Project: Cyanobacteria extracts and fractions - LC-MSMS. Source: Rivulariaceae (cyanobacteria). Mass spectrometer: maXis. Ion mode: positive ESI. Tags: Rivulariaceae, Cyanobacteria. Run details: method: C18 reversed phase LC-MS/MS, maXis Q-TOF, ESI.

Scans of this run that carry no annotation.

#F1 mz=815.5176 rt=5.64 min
m/z = 815.518, 815.899
Relative intensity = 100.00, 0.52

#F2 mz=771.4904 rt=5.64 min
m/z = 771.491, 771.861
Relative intensity = 100.00, 0.62

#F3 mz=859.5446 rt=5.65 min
m/z = 859.545, 859.936
Relative intensity = 100.00, 0.52

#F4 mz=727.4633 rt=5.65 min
m/z = 727.464, 727.822
Relative intensity = 100.00, 0.67

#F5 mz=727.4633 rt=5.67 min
m/z = 727.464, 727.823
Relative intensity = 100.00, 1.00

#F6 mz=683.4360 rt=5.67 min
m/z = 597.325, 683.436
Relative intensity = 0.63, 100.00

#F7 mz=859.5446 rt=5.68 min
m/z = 859.544
Relative intensity = 100.00

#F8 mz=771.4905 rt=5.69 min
m/z = 771.490
Relative intensity = 100.00

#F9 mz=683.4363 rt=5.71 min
m/z = 593.152, 683.437
Relative intensity = 0.51, 100.00

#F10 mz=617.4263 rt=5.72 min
m/z = 85.067, 89.026, 121.036, 133.059, 147.055, 149.071, 163.088, 165.068, 177.090, 209.098, 247.190, 248.193, 273.207, 291.219, 292.223, 328.179, 477.986, 540.005
Relative intensity = 9.50, 46.26, 37.21, 70.80, 22.86, 10.92, 12.37, 32.50, 23.08, 8.11, 100.00, 19.19, 7.76, 80.66, 17.99, 11.47, 8.28, 18.59

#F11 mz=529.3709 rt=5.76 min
m/z = 85.067, 89.027, 121.036, 133.059, 135.054, 147.054, 163.088, 165.067, 177.091, 209.099, 247.190, 248.193, 283.147, 291.220, 292.221, 301.158, 526.335, 526.840
Relative intensity = 14.98, 43.02, 53.91, 43.73, 7.67, 21.78, 11.60, 35.47, 11.75, 10.10, 100.00, 15.80, 9.48, 58.50, 9.57, 11.52, 17.69, 16.13

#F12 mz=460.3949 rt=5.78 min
m/z = 144.076, 162.089, 236.132, 460.395
Relative intensity = 2.02, 0.88, 1.10, 100.00

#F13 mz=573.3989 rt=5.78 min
m/z = 85.067, 89.027, 115.057, 121.036, 133.059, 135.053, 147.055, 149.070, 163.089, 165.067, 177.091, 247.191, 248.192, 291.219, 292.223, 570.364, 570.866, 571.374
Relative intensity = 14.21, 44.63, 17.04, 57.86, 75.15, 18.33, 42.87, 24.21, 14.53, 46.39, 19.68, 100.00, 17.04, 84.57, 17.87, 43.31, 25.81, 19.86

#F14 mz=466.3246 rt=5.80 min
m/z = 294.303, 295.306, 312.314, 313.318, 392.285, 448.314, 463.299, 464.302, 466.326
Relative intensity = 100.00, 22.46, 24.07, 6.22, 6.15, 5.02, 28.42, 12.32, 7.04

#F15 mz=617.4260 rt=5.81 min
m/z = 89.027, 121.036, 133.058, 147.054, 165.068, 177.090, 247.190, 248.193, 291.219, 393.964, 415.966, 455.983, 475.990, 477.985, 540.004, 543.201, 544.202, 558.015
Relative intensity = 28.42, 27.61, 38.70, 18.54, 18.97, 14.97, 47.02, 15.69, 43.73, 20.30, 16.48, 17.49, 17.40, 35.72, 100.00, 33.59, 14.48, 27.20

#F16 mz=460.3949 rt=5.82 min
m/z = 85.068, 87.011, 144.075, 162.088, 225.027, 236.132, 299.046, 313.260, 337.153, 458.395, 460.395
Relative intensity = 0.93, 0.82, 1.94, 1.23, 0.87, 1.16, 1.16, 0.59, 1.16, 1.36, 100.00

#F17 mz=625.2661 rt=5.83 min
m/z = 393.963, 455.984, 466.232, 475.989, 477.986, 540.004, 549.248, 550.250, 552.271, 553.279, 554.283, 558.016, 566.252, 581.275, 582.279, 622.029, 623.032, 625.266
Relative intensity = 3.74, 3.06, 3.78, 3.59, 5.48, 13.42, 8.26, 3.62, 8.35, 29.42, 11.09, 4.45, 5.22, 7.93, 3.05, 100.00, 25.98, 8.01

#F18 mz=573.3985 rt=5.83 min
m/z = 89.026, 91.020, 115.057, 121.036, 133.059, 135.054, 147.056, 148.058, 149.071, 165.068, 247.189, 248.196, 291.217, 292.224, 570.365, 570.868, 571.368, 571.869
Relative intensity = 47.71, 8.98, 11.80, 42.50, 50.10, 15.99, 26.68, 12.12, 30.08, 30.66, 92.24, 9.09, 57.03, 18.19, 100.00, 58.54, 42.90, 8.62

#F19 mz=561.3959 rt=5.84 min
m/z = 133.057, 137.106, 210.043, 289.150, 301.105, 328.179, 333.174, 343.092, 447.242, 497.195, 540.192, 558.336, 558.839, 559.128, 559.291, 559.340, 559.843, 561.396
Relative intensity = 0.72, 0.64, 0.70, 1.21, 0.77, 1.53, 1.16, 0.78, 0.70, 0.76, 0.66, 19.43, 15.34, 9.43, 3.42, 9.69, 2.85, 100.00

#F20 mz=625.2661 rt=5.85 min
m/z = 393.964, 475.990, 477.986, 521.253, 540.004, 549.247, 552.272, 553.279, 554.283, 558.015, 566.251, 581.274, 622.029, 623.032, 625.266
Relative intensity = 3.68, 3.73, 5.87, 3.26, 14.93, 5.64, 6.57, 21.06, 7.74, 4.89, 3.39, 5.77, 100.00, 25.95, 4.86

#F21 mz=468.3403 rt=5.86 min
m/z = 98.953, 154.986, 172.998, 294.303, 295.306, 312.315, 313.316, 392.285, 393.289, 448.312, 466.322
Relative intensity = 6.49, 7.35, 3.39, 100.00, 18.93, 23.10, 5.59, 6.84, 3.12, 6.96, 8.41

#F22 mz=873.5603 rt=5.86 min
m/z = 870.586, 873.560
Relative intensity = 0.75, 100.00

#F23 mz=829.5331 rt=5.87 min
m/z = 826.566, 829.534
Relative intensity = 1.25, 100.00

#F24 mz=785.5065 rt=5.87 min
m/z = 781.530, 782.535, 783.540, 785.507
Relative intensity = 0.67, 2.31, 1.05, 100.00

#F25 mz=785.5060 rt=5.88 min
m/z = 782.536, 785.506
Relative intensity = 0.91, 100.00

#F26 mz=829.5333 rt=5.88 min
m/z = 829.533
Relative intensity = 100.00

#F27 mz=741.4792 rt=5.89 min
m/z = 738.509, 741.479
Relative intensity = 1.65, 100.00

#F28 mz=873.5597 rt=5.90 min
m/z = 871.521, 873.560
Relative intensity = 1.04, 100.00

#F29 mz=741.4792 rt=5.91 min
m/z = 741.479
Relative intensity = 100.00

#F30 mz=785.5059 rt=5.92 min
m/z = 785.506
Relative intensity = 100.00
